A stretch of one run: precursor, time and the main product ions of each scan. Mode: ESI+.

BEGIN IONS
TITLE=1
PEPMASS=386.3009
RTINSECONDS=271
109.0967 79
157.0987 48
235.0018 50
235.0993 53
251.9190 53
260.8999 53
276.8535 55
279.0612 55
282.8819 100
286.9311 51
296.8703 51
300.8959 78
310.8256 48
310.8835 56
318.0459 50
318.9033 79
325.8765 52
326.3612 51
328.8940 72
336.9117 49
339.2184 52
360.3708 61
END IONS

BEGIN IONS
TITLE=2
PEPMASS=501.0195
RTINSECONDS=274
115.0701 44
119.0866 46
162.0233 100
170.1045 48
175.0830 47
179.0757 46
245.0809 43
249.1063 45
263.8700 51
263.9895 44
301.2098 48
341.1862 74
359.8585 44
364.1141 48
372.3474 44
384.4292 47
394.3512 45
418.7953 45
421.3381 47
431.2228 48
445.0224 64
456.7844 44
END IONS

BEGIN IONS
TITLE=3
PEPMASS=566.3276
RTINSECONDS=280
52.0252 17
104.1079 14
184.0736 100
187.0671 14
196.0734 14
218.0819 19
275.0042 24
277.1794 47
294.0405 16
341.8640 17
351.2214 15
352.8954 16
359.8541 16
364.2121 16
370.8787 28
383.2474 14
410.1164 15
411.3857 15
423.7896 19
457.3106 18
458.8468 14
469.1682 14
END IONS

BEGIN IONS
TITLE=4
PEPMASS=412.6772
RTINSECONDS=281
127.0326 100
133.1089 52
196.0121 54
275.0799 46
304.9055 46
314.8450 60
316.8910 57
323.8911 52
329.9087 50
335.3515 55
336.8713 68
337.1413 51
337.3862 50
351.8912 50
352.8708 56
360.3858 47
365.3549 48
370.8917 50
378.8734 73
382.1045 53
383.1596 50
390.8637 51
END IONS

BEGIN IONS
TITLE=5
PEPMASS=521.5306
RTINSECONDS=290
200.0410 31
239.9837 41
274.0553 31
278.1850 36
332.3943 38
351.2165 47
386.4777 65
409.3233 33
424.4698 69
444.5055 35
447.4825 34
450.7902 34
451.4875 70
452.9118 36
456.1842 34
456.8554 40
475.8017 32
485.5134 37
498.4891 100
498.9836 51
504.2556 44
507.5119 38
END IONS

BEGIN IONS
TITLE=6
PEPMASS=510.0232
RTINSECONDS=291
127.0369 82
273.1974 55
329.1911 100
386.4760 56
393.9103 62
417.1204 60
420.9788 63
424.8222 96
427.8140 70
428.4443 69
440.3244 55
449.3148 56
453.0777 55
454.2239 55
462.8099 71
464.5378 55
466.7302 68
473.1868 63
481.1870 62
491.0369 55
492.4698 56
494.3026 57
END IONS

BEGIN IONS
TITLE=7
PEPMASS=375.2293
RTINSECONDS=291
124.9912 30
129.0912 33
134.0260 47
153.0336 31
187.9903 34
205.0070 31
256.7518 30
295.2061 32
304.3648 34
318.9620 47
319.3633 33
320.8521 33
321.8803 45
329.8877 38
336.8856 100
342.3646 31
343.9114 36
346.8621 58
348.8922 34
349.1782 36
355.8898 31
375.2239 57
END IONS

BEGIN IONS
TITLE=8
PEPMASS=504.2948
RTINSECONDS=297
116.0231 42
143.9086 43
145.1036 40
162.0253 100
163.9837 46
171.1199 43
182.1965 40
214.1918 41
227.1025 55
299.1566 52
317.1360 46
323.8632 41
340.7846 40
343.1996 84
363.7993 43
394.8330 40
397.0841 45
410.8154 40
420.8117 67
430.7852 47
435.4112 42
502.4408 43
END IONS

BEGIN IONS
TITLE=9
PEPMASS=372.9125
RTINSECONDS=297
129.0641 27
159.0037 31
175.1408 27
219.0587 26
254.9201 25
273.8716 27
281.8421 29
284.9246 25
289.1960 27
290.8911 33
291.0417 34
292.8864 25
293.0579 38
294.1842 25
299.8792 26
302.8768 28
318.8690 26
336.8728 36
346.8778 34
354.8935 100
355.8986 37
371.1898 27
END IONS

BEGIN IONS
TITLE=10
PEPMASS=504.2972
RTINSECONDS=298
116.0211 42
130.0531 62
144.0637 55
179.0434 50
223.1141 53
240.1864 40
240.2153 53
245.0652 43
256.0736 46
279.0351 43
300.1676 60
320.8807 42
336.8758 39
336.9488 47
341.2948 41
343.2052 100
392.9978 44
399.2541 42
402.8176 48
410.9186 43
430.2239 46
471.2166 44
END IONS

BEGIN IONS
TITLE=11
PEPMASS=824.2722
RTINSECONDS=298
168.0749 16
226.0729 21
242.0581 100
243.0620 21
244.0535 21
259.8513 18
358.8896 18
378.1628 17
512.0613 18
560.0718 19
586.1635 24
586.2020 22
601.2881 17
606.2468 28
648.2280 17
655.9860 18
666.6722 22
680.2316 19
685.2346 25
715.6368 37
717.7713 22
726.6892 17
END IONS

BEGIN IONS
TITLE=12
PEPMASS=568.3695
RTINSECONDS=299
104.1056 100
248.0274 44
252.1463 43
287.0423 41
301.9169 47
307.1560 39
321.0171 44
333.8859 42
340.0539 42
369.8302 39
389.6580 45
390.8638 39
407.0739 46
432.2546 44
443.0481 46
451.3139 37
457.8463 41
488.8224 38
527.2755 38
528.8334 48
545.1569 46
561.2290 38
END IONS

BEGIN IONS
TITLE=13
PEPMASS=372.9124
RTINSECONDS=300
156.0444 37
180.9499 56
201.0293 34
224.0591 40
231.0682 34
234.9012 36
235.0902 37
261.0276 72
273.0327 38
275.0470 44
286.8785 36
302.8746 34
306.8529 36
314.8711 40
318.8670 42
321.0492 38
323.8795 39
336.8780 100
340.0356 36
354.8952 80
356.8911 53
371.1696 44
END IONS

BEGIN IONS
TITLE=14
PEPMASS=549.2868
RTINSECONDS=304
133.1020 33
135.9454 34
235.0718 30
237.1952 31
283.1346 36
311.1656 36
340.0867 34
340.9379 35
366.0848 30
367.0403 32
367.1546 36
371.8209 34
384.8844 32
412.8021 45
424.4730 100
433.9633 31
448.4924 43
492.5481 38
501.0567 30
516.7772 38
533.2224 57
547.2468 78
END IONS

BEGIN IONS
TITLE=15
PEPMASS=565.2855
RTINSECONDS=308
93.0669 16
126.9740 18
156.0266 24
179.0671 17
236.1555 18
343.0414 16
348.0048 19
359.8843 17
389.7917 16
391.3123 18
398.9399 18
404.8669 18
409.8388 17
423.4787 19
425.2603 16
439.1592 100
440.1582 21
441.1646 55
455.1618 19
461.1453 19
480.2579 17
498.4749 22
END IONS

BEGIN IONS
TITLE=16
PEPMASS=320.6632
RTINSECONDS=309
121.1020 45
131.0064 26
136.0570 26
136.9276 39
152.0725 26
156.0324 26
166.0557 43
184.0721 100
192.9548 32
221.0535 34
223.9197 26
237.0841 28
240.1017 56
240.8937 30
241.9966 26
249.9102 29
263.8730 38
277.9170 33
280.9048 27
283.3560 31
288.9018 33
302.7747 27
END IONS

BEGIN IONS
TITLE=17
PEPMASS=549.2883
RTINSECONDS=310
104.1034 30
179.0700 31
263.2565 32
283.1285 29
306.0946 28
323.0943 33
323.8738 30
325.0593 31
332.8664 29
350.0630 29
355.0018 40
395.1766 35
395.4691 29
398.9880 28
421.9911 31
433.3060 34
442.9944 31
454.8145 32
457.0859 39
496.0945 32
534.3168 37
547.2518 100
END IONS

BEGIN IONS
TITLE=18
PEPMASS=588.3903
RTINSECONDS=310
150.9379 7
162.8052 8
167.1534 8
181.0175 7
184.0731 100
184.1029 18
193.1503 7
211.1473 7
259.1019 7
354.2455 7
381.4603 8
388.1883 7
394.2207 7
405.2833 10
406.2990 9
412.8514 6
440.8210 6
452.1302 7
481.7320 9
515.0261 7
543.1819 7
549.8519 7
END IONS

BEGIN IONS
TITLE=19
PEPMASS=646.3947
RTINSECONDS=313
104.1063 45
120.0822 29
150.0693 33
195.1058 33
205.1221 31
207.9867 41
221.0634 35
315.1597 29
345.0438 28
379.0057 35
389.3050 33
402.7772 30
445.2866 54
446.3036 46
450.7989 32
499.0341 30
523.2065 31
539.2196 44
569.2786 100
570.2704 56
571.2877 28
629.3508 30
END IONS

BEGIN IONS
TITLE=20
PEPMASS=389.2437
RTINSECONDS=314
116.0083 37
121.1029 44
133.0748 42
140.1458 37
156.0391 60
181.0897 42
204.9102 38
215.8915 42
221.8863 44
242.0244 40
242.9285 43
257.9829 42
261.0320 47
272.8839 67
274.0591 47
282.8801 100
290.9058 40
318.8731 42
336.8809 38
352.8696 42
362.3632 44
375.9468 39
END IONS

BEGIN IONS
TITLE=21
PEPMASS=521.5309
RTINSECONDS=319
104.1044 60
177.0298 42
264.0217 52
298.1292 54
322.0695 48
322.6669 57
335.0610 43
344.6714 44
362.1022 44
365.1505 49
377.1043 48
406.0244 43
413.1425 43
418.3518 47
424.4711 99
438.8419 52
442.4849 100
460.5228 51
466.4940 46
480.4691 57
498.4988 44
507.5099 44
END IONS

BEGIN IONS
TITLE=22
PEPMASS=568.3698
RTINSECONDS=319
104.1076 22
105.1110 9
129.1093 10
132.0984 19
179.0753 9
197.0494 10
201.0353 21
229.0903 9
263.1114 12
344.6504 10
347.2527 9
358.1339 12
363.1320 12
407.8854 10
441.1725 31
442.1632 11
442.2466 100
442.3249 9
443.2492 35
444.2497 13
464.9451 10
465.3010 10
END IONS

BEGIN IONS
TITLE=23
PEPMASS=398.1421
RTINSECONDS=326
156.0343 42
187.0203 62
205.0207 82
206.0656 76
221.0726 50
229.0242 46
230.0785 55
238.0207 48
242.0770 51
247.0336 54
250.0895 38
256.0393 53
273.1075 45
275.2070 44
287.0919 100
288.1117 43
294.0968 52
300.0931 49
302.1001 69
356.1513 47
375.1177 81
377.8977 42
END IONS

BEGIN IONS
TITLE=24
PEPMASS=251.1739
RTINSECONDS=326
125.0548 22
129.0709 21
155.0870 21
156.9745 21
164.9267 24
166.9504 24
168.9732 22
172.9323 23
173.9221 21
176.8924 23
182.9353 23
192.8824 21
194.9055 29
198.9308 100
214.9286 23
216.8831 38
216.9396 99
221.9220 25
232.8472 22
232.9282 23
233.2105 23
234.9476 70
END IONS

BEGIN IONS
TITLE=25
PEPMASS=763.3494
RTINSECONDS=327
198.0947 17
275.0377 18
299.0673 14
325.0366 23
349.1375 14
356.1441 29
357.1480 15
428.6997 16
457.0989 14
461.1092 17
462.0947 15
543.0664 17
551.2284 15
606.7026 15
621.1960 20
621.5032 16
642.4200 17
671.2133 15
695.3166 100
696.3279 64
714.3188 21
763.3430 15
END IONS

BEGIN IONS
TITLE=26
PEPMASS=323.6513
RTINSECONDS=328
123.0772 42
136.9279 47
150.0721 47
156.9945 37
184.0693 52
192.9575 40
210.1449 46
224.1014 62
240.9032 53
241.0792 43
252.0955 43
254.8727 35
260.0664 36
260.9135 38
260.9392 44
261.2316 36
268.9129 36
280.9065 41
288.9258 38
293.2101 59
308.9156 37
321.2796 100
END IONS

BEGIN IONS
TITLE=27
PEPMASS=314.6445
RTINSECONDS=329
136.9298 100
154.9445 31
162.9474 16
179.1421 37
180.9468 18
184.0702 23
192.9565 33
201.0409 16
205.0554 23
210.9689 15
213.8862 17
221.9129 17
235.9541 15
240.1015 20
242.1420 15
243.0710 26
261.1317 16
269.9438 16
276.9080 25
278.9175 17
293.2007 19
294.9209 38
END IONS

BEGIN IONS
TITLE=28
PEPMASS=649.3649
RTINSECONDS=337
104.1116 54
149.0993 54
184.0764 50
275.0970 52
296.8789 49
321.0555 97
331.2644 94
339.1605 53
405.2983 67
437.1919 74
438.1839 50
455.0962 83
472.4519 50
476.4492 57
503.2779 100
505.3127 78
509.7964 59
523.2180 61
541.1942 56
541.2349 52
542.2269 83
560.2319 59
END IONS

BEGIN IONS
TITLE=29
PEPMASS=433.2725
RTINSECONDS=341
107.0541 60
115.0612 60
155.0493 62
193.0807 70
195.0278 59
202.0687 65
253.9077 63
267.1866 79
283.8575 72
311.1514 66
322.0935 73
323.1593 59
327.8892 59
341.8708 65
343.8773 60
350.8624 66
357.0284 71
364.0257 65
365.9933 59
378.8581 61
414.8495 100
416.8513 65
END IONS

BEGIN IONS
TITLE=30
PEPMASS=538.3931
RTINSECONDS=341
185.0951 16
236.1503 100
237.1477 22
301.8958 20
302.8950 17
374.1746 15
386.4738 23
395.4857 44
442.4912 20
453.9148 17
479.2121 43
480.1984 20
502.3498 20
504.3681 23
507.4790 23
519.3527 17
520.3630 32
521.3534 22
522.3858 46
523.1973 16
523.3731 29
536.3683 36
END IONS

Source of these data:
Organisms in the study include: Acropora yongei, Pocillopora damicornis, Bryopsis, Halimeda
Acquired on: maXis
Study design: Laboratory experiment in which the coral Acropora yongei was placed in direct and indirect interaction with two algae species, another coral species, and cold temperature. The design tests how these interactions alter coral and algal metabolite profiles.
Method: maXis instrument
Data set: coral-algae laboratory interaction experiments
Accession: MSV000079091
